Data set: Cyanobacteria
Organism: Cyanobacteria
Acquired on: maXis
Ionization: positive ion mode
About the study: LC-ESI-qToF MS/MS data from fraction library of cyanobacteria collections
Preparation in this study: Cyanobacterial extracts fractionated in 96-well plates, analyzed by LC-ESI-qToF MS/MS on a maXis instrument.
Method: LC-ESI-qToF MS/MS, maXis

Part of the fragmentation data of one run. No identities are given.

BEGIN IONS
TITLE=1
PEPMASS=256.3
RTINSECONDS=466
256.3 100
238.8 4
230.2 3
224.0 3
211.1 3
180.9 4
157.1 4
97.1 3
68.4 4
56.9 4
END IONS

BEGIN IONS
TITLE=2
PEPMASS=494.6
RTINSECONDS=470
494.8 6
494.7 5
494.6 100
492.8 6
424.9 5
379.4 5
322.0 5
290.9 5
288.9 15
227.0 16
END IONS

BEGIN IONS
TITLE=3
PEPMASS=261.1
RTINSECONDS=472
261.2 8
261.1 100
260.9 8
259.3 21
259.1 11
238.7 9
230.4 11
219.1 8
153.1 10
108.2 8
END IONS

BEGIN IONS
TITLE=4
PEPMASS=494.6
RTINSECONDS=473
494.6 100
491.3 11
480.4 8
450.8 8
449.1 8
427.2 8
409.4 8
357.1 7
311.2 7
288.9 24
END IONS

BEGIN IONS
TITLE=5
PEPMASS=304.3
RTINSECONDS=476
304.3 100
302.6 5
270.9 6
269.5 6
247.1 5
245.1 6
218.9 6
178.9 5
125.1 7
END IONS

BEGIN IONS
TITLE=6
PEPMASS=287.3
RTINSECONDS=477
287.3 100
248.2 19
220.9 20
216.1 17
207.2 19
188.0 20
146.3 18
146.0 21
111.1 16
77.4 16
END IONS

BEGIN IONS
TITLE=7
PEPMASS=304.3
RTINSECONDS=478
304.3 100
304.2 1
304.2 1
301.3 1
279.1 1
253.2 1
253.1 1
220.9 1
207.2 1
172.1 1
END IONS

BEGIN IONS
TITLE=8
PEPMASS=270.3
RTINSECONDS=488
270.3 14
270.3 100
268.3 6
251.2 6
229.2 10
228.2 35
222.0 8
211.0 6
194.5 6
190.2 6
END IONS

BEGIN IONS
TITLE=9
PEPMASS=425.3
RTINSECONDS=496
425.3 100
425.1 4
319.0 4
301.1 4
288.9 13
277.2 4
259.1 4
187.1 4
149.0 4
89.3 4
END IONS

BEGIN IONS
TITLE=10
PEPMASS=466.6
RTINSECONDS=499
466.6 8
466.5 100
464.3 8
464.1 7
463.8 7
421.4 7
371.2 8
350.9 7
260.0 6
242.3 7
END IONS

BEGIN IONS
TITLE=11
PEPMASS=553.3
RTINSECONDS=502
553.3 5
553.3 100
551.3 8
547.2 3
483.3 2
482.3 3
418.9 4
386.4 3
240.9 3
232.9 3
END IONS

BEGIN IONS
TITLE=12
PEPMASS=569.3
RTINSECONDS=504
569.3 11
569.2 100
566.4 4
544.7 4
539.4 4
430.9 8
227.0 4
220.9 4
177.0 6
159.0 10
END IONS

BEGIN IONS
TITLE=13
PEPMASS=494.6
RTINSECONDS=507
494.6 100
435.7 3
378.9 3
356.9 3
323.2 3
288.9 12
270.3 3
252.1 3
226.9 7
204.9 3
END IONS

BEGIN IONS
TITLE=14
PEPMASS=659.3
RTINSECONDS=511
659.3 100
657.4 23
656.0 10
637.0 11
628.4 10
595.4 11
329.2 10
254.9 11
232.1 10
227.0 16
END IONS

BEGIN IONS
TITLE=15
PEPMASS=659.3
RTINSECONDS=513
659.4 5
659.3 100
657.4 9
656.5 5
628.9 5
626.4 5
509.9 5
389.2 5
366.6 7
227.0 11
END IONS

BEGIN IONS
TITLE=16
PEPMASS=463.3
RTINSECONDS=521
463.3 51
460.9 81
419.2 72
391.2 77
299.3 74
299.1 77
270.3 92
262.9 92
177.1 100
155.1 72
END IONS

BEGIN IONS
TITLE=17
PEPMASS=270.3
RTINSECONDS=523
270.3 100
270.2 9
265.1 10
254.9 12
251.2 15
247.7 10
159.0 9
130.1 9
123.1 8
123.1 9
END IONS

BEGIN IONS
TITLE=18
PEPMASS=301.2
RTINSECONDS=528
301.2 100
301.2 19
301.1 22
301.1 9
299.2 9
289.9 9
258.2 42
257.2 12
140.1 10
132.1 9
END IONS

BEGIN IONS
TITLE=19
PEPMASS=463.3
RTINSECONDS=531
463.3 56
463.3 100
460.4 64
416.9 49
365.1 53
329.2 53
249.0 48
246.9 47
219.1 45
151.1 46
END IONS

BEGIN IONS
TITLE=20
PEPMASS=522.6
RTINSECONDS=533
522.6 100
517.7 6
514.4 8
498.5 8
486.3 6
356.2 6
268.3 6
209.1 6
108.1 5
87.1 6
END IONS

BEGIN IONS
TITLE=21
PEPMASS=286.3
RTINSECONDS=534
286.3 100
284.3 79
268.3 4
237.1 4
220.9 5
207.1 3
189.7 3
181.1 3
82.0 3
64.6 3
END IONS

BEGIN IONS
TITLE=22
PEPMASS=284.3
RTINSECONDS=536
284.3 100
284.2 1
282.3 1
266.3 1
238.9 1
195.9 1
152.1 1
123.1 1
116.1 1
89.9 1
END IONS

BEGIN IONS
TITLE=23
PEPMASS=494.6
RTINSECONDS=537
494.6 100
492.3 4
463.8 4
456.2 4
442.5 4
391.0 4
382.3 4
312.1 4
285.1 4
242.3 5
END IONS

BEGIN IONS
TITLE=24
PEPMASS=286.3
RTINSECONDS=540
286.3 100
284.3 7
284.3 43
268.3 3
220.9 4
155.2 3
143.1 2
130.1 2
112.7 2
50.4 3
END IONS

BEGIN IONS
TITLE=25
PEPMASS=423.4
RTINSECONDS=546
423.3 100
423.2 4
421.2 5
416.2 3
404.3 3
379.0 3
292.9 3
288.9 10
248.1 3
227.0 7
END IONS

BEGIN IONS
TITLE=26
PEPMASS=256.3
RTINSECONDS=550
256.3 100
254.2 6
240.3 6
238.3 7
214.9 9
214.9 7
189.0 6
165.2 6
122.5 7
69.0 6
END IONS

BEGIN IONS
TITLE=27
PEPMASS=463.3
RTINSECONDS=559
463.3 100
463.3 88
461.3 64
461.3 64
437.6 53
387.1 58
385.2 85
326.9 55
279.8 76
227.0 62
END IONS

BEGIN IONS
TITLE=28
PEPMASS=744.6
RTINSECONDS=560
744.6 100
744.4 13
744.4 14
575.5 47
472.9 19
469.9 17
386.2 15
385.2 41
227.0 15
184.1 61
END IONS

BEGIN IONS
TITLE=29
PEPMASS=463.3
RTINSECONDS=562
463.3 100
463.3 32
461.3 32
400.2 42
287.1 34
255.9 33
254.7 32
253.4 32
130.0 37
107.0 32
END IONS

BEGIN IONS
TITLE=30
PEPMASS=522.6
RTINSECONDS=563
522.6 100
520.6 9
520.4 7
520.2 8
486.3 7
457.3 9
320.9 8
295.6 8
248.9 8
248.9 8
END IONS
